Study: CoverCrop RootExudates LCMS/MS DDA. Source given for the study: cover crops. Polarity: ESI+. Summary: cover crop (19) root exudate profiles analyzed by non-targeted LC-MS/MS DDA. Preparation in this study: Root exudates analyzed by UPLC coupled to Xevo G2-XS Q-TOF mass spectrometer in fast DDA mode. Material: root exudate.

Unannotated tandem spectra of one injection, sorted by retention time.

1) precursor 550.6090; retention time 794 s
strong (>30%): 298.357 111.046 505.274 115.985 161.139 406.189 371.123 461.327 183.172 392.226 491.371 246.984

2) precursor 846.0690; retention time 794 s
strong (>30%): 846.080
medium (5-30%): 558.422 449.272 656.450 828.583 288.989 204.152 265.179 95.083 261.104 667.466

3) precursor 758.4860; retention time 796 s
strong (>30%): 729.001 276.198 233.174 346.227 545.249 236.171 281.045 696.155 539.266 729.497 731.458 108.087 133.094 262.189 376.327 582.527 623.461 222.193

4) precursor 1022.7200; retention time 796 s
strong (>30%): 1022.722
medium (5-30%): 838.924 966.546 707.022
weak (<5%): 842.876 920.435 669.949 750.519 813.720 862.588 1000.834

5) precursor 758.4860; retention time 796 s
strong (>30%): 758.482 724.607 307.045
medium (5-30%): 349.259 686.740 483.352 357.104 544.356 296.096 458.398 185.077 279.180 486.354 375.303 392.462 697.684

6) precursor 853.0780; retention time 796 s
strong (>30%): 853.074
medium (5-30%): 571.726 265.153 566.492 728.496 835.537 332.935 425.259 524.998 836.633 281.050 435.349 640.693 761.244 430.092 447.122 795.033

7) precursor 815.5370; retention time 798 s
strong (>30%): 815.547
medium (5-30%): 356.087 264.180 771.541 208.047 281.061 779.556 804.374 652.810 752.995 780.018 799.552 547.231

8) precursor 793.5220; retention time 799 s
strong (>30%): 793.525
medium (5-30%): 663.498 741.660
weak (<5%): 590.678 731.406 606.452 658.675 379.247 512.923 207.166 383.211 391.182 529.290 586.386 712.978 713.106 780.459

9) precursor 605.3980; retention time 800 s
strong (>30%): 508.653 345.226 437.236 219.208 256.242 466.327 351.177 545.451 506.438 333.166 406.097 421.087

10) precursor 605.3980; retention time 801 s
strong (>30%): 466.743 418.308 267.165 368.209 548.160 216.185 478.401 587.082 559.392

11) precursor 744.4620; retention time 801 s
strong (>30%): 744.466
medium (5-30%): 136.106 709.540 697.465 505.294 737.383 645.409 161.131 427.686 522.364 157.129 138.089 415.245 727.531
weak (<5%): 376.364 475.306 537.358 540.389

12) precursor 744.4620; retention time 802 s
strong (>30%): 744.471
medium (5-30%): 599.402 540.449 708.580 709.466 688.345
weak (<5%): 227.125 386.349 437.332 176.129 234.184 654.420 504.332 233.184 351.239 531.316 717.494

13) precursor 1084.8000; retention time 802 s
strong (>30%): 1067.763 315.126 798.515 941.583 573.687 785.298

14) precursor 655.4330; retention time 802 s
strong (>30%): 523.444 283.269 619.438 467.358 467.372 299.054 639.350 503.390 213.146 239.137 498.229 540.431 364.159 373.129 387.092 415.044 649.601

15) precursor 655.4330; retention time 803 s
strong (>30%): 655.440
medium (5-30%): 467.369 619.507 512.233 615.586 642.943 435.268 149.133 415.262 284.078 377.712 383.248

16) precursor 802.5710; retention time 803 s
strong (>30%): 802.573
medium (5-30%): 758.471 686.678 108.094 321.244 409.405 294.270 265.039 698.942

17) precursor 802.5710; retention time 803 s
strong (>30%): 89.061 717.446 595.290 189.117 193.111 363.241 565.363 720.958

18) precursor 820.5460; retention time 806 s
strong (>30%): 679.458 711.567 565.795 105.081 736.577 177.113 549.477 632.418 263.045 395.297 273.701 805.321 587.002 142.160 159.135 652.395 385.181 633.420

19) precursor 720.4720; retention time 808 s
strong (>30%): 720.482
medium (5-30%): 195.154
weak (<5%): 386.262 175.136 593.370 117.086 291.222 229.164 389.156 302.179 678.449 715.479

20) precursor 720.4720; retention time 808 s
strong (>30%): 720.479
weak (<5%): 245.011 680.194 208.150 568.109 438.431 301.149 283.210 311.228 438.290 718.768 215.165 389.100 551.345 252.229 313.261 658.612

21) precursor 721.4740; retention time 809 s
strong (>30%): 243.161 175.137 235.127 435.299 115.083 276.198 427.287 532.411 480.563 523.389 688.432 215.175 670.446 493.390

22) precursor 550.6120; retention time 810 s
strong (>30%): 355.066 550.606 341.024 209.141 435.342 221.090
medium (5-30%): 239.228 376.224 223.068 349.088 238.145 297.140

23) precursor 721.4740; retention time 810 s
strong (>30%): 389.110 269.251 221.132 370.299 574.448 591.376 113.063 400.906 684.461 447.302 485.841

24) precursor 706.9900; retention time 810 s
strong (>30%): 101.062 130.101 663.468 426.245 690.459 89.059 549.391 561.690 577.818 664.448 371.253 537.306 203.185 217.142 306.203 117.084

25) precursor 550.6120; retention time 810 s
strong (>30%): 257.179 540.180 355.067 317.110 181.096 507.456
medium (5-30%): 319.305 267.003 283.832 264.270 81.070 265.227 509.352 85.068 368.354

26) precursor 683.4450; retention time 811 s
strong (>30%): 675.849 117.097 335.309
medium (5-30%): 256.081 563.011 341.018 525.132 157.118 340.261 551.507 113.061 609.226

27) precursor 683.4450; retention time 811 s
strong (>30%): 226.170 127.081 157.116 554.354 667.525 175.133 579.865 641.906

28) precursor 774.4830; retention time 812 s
strong (>30%): 774.489
medium (5-30%): 535.037 469.347 339.230 543.090 117.088 494.291 711.651 117.094 175.126 693.946

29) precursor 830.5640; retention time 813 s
strong (>30%): 830.564
medium (5-30%): 421.102 281.062 429.097 429.081 754.453 281.075 355.702
weak (<5%): 291.188 455.348 465.346 115.075 158.984 635.467 271.238 369.115 503.137 95.060

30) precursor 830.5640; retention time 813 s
strong (>30%): 830.562
weak (<5%): 649.889 157.130 328.260 592.415 750.913 329.130 779.512 355.080 503.094 145.104

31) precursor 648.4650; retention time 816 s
strong (>30%): 401.834 334.213 310.241 157.124 99.084 239.129 113.071 158.126 614.471 240.143 233.173
medium (5-30%): 176.131 304.230 337.285 117.094 369.227 393.327

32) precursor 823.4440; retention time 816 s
strong (>30%): 823.453
medium (5-30%): 550.043
weak (<5%): 101.098 528.661 173.116 614.505 450.297 596.386 139.077 400.979 513.422 578.535 621.420

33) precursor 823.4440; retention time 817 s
strong (>30%): 194.141 669.545 799.094 221.191 450.398 777.542 693.506 160.078 740.960

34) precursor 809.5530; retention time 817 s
strong (>30%): 585.146 330.247 621.404 227.202 276.206 576.817 625.575 101.059 796.256

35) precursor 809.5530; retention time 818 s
strong (>30%): 809.562
medium (5-30%): 768.976 776.584 724.696
weak (<5%): 543.397 765.587 735.589 491.370 766.672 336.164 687.910 699.489 165.094 748.461 224.932 237.167 794.148

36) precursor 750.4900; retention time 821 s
strong (>30%): 495.271 669.988 463.313 624.045 677.512 231.179 461.351 289.237 689.435 670.624 677.395 732.574

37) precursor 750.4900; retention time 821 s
strong (>30%): 511.583 285.184 591.078 193.165 318.170 623.397 297.132 157.128 233.176

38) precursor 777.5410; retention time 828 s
strong (>30%): 548.862 605.371 594.853 352.149 762.854 717.412 223.063 117.090 537.509 449.373 231.052 655.580

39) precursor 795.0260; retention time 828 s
strong (>30%): 795.031
medium (5-30%): 233.173 790.596
weak (<5%): 383.938 238.206 644.504 700.688 215.168 512.330 780.401

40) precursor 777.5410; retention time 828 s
strong (>30%): 777.548
medium (5-30%): 101.067
weak (<5%): 172.131 223.112 621.422 742.592 759.528 618.423 718.508 762.803

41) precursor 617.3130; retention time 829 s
strong (>30%): 307.258 599.448 117.090 417.276 581.236 571.460

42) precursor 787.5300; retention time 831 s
strong (>30%): 787.534
medium (5-30%): 783.413 100.113 532.251 605.418 415.382 709.443
weak (<5%): 175.122 244.160 576.324 778.004 288.168 686.463

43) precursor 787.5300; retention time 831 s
strong (>30%): 787.518 231.167
medium (5-30%): 772.759 622.612 101.058 159.132 321.234 407.294

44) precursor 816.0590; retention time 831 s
strong (>30%): 816.064
weak (<5%): 497.404 552.829 668.731 99.086 703.452 233.176 640.972 791.533 414.354 431.342 691.522

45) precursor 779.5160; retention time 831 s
strong (>30%): 779.521
medium (5-30%): 507.321 689.377
weak (<5%): 671.600 345.010 733.473 311.236

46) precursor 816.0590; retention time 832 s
strong (>30%): 816.059
weak (<5%): 333.264 717.856 411.216 629.487 775.321 728.432 753.503 808.422 554.807 642.466 668.118 793.786

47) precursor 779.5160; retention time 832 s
strong (>30%): 521.320 210.154 402.026 529.351 289.105 563.381 299.085

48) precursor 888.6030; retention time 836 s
strong (>30%): 888.597
medium (5-30%): 572.721 687.040 835.899 431.294 803.595 115.074 731.570

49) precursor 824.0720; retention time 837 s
strong (>30%): 784.013 279.096 510.403 731.444 327.238 647.108 714.378 270.706 368.264 421.170 571.834 771.602 175.137 524.383 742.925

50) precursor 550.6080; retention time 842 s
strong (>30%): 429.305 460.551 281.060 407.261 281.042 281.070 495.335 137.052 532.493 71.083 221.078 275.868

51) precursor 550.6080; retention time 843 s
strong (>30%): 281.056 406.232

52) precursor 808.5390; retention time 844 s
strong (>30%): 808.547
medium (5-30%): 490.847 524.456 237.175 745.641 341.342 447.293 593.493 613.339 773.623 166.166 224.168 689.411 357.145 557.435 734.569

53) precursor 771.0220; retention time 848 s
strong (>30%): 771.021
medium (5-30%): 433.395 335.127 528.393 595.622 596.482 161.124 267.202

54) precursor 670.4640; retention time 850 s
strong (>30%): 670.467
medium (5-30%): 105.076 590.545 588.857 338.963
weak (<5%): 477.336 267.013 571.397 589.475 503.110 622.425 625.594 633.507 381.046 475.991 403.989 459.279

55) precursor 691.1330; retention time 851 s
strong (>30%): 691.140
weak (<5%): 664.367 676.143 180.122 357.070 433.105 175.136 73.051 376.104 309.166

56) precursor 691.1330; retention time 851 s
strong (>30%): 691.136
medium (5-30%): 626.413 236.252 283.051
weak (<5%): 223.059 650.943

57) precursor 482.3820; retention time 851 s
strong (>30%): 441.299
medium (5-30%): 151.103 442.302 177.120 347.155 97.102 293.993 399.178 156.124
weak (<5%): 95.088 285.113 443.193

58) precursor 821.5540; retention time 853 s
strong (>30%): 821.551 239.161 193.130 612.944 300.888 784.514
medium (5-30%): 670.223 669.096 641.409 239.194 506.350 732.404

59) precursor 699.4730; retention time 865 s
strong (>30%): 699.471
medium (5-30%): 133.084 71.089 560.873

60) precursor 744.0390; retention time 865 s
strong (>30%): 744.049
medium (5-30%): 732.753 115.082 319.226 727.518 731.909
weak (<5%): 662.940 369.250 526.366

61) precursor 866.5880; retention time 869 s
strong (>30%): 866.594
medium (5-30%): 781.527 457.333 564.037 115.074 739.472
weak (<5%): 204.148 522.643

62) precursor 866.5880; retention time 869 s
strong (>30%): 866.587
medium (5-30%): 845.565
weak (<5%): 321.241 640.027

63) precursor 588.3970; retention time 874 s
strong (>30%): 408.780 233.052 401.299 443.144 505.323 520.336 497.878 588.403

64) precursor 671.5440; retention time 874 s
strong (>30%): 671.543
medium (5-30%): 629.475 279.246 175.138 225.010 123.127 179.143 501.451 187.116 403.158 542.675

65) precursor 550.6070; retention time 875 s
strong (>30%): 383.159 146.983 181.127 339.151 450.319 281.058 390.131

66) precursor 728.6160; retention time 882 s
strong (>30%): 728.617
medium (5-30%): 374.323 276.205 374.304 375.317 625.993 318.242 547.374 614.563 389.254 262.172
weak (<5%): 223.080 391.943

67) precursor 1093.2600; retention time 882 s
strong (>30%): 1093.261
medium (5-30%): 825.063 915.594 925.961

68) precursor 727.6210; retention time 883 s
strong (>30%): 262.179 374.302
medium (5-30%): 262.196 402.455 686.435 276.189 375.319 447.367 686.961 700.976 277.184 178.085 405.295 727.623 263.181 375.290 687.421

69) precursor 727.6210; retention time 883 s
strong (>30%): 262.177 374.311 374.297 375.306
medium (5-30%): 642.992 276.192 685.498 375.334 263.176 433.361 374.327 275.189 376.324 559.491 389.105 222.179 332.301 250.148

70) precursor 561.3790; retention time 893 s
strong (>30%): 520.443 403.188 213.064 474.357
medium (5-30%): 280.996 365.014

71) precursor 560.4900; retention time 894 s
strong (>30%): 520.444 373.201 260.044 417.303 436.158 501.371 195.130

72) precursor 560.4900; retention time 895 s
strong (>30%): 339.958 519.441 281.046 446.891 504.823 520.446 532.325

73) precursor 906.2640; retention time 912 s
strong (>30%): 429.093 355.073 430.094
medium (5-30%): 356.075 772.056 281.046 281.058 349.238 147.074 429.063 906.262 371.104 758.119 334.102 413.283 221.086 344.894 416.040

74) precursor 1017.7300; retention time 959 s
strong (>30%): 1017.729 807.002 593.862
medium (5-30%): 157.107 215.145 423.411 173.116
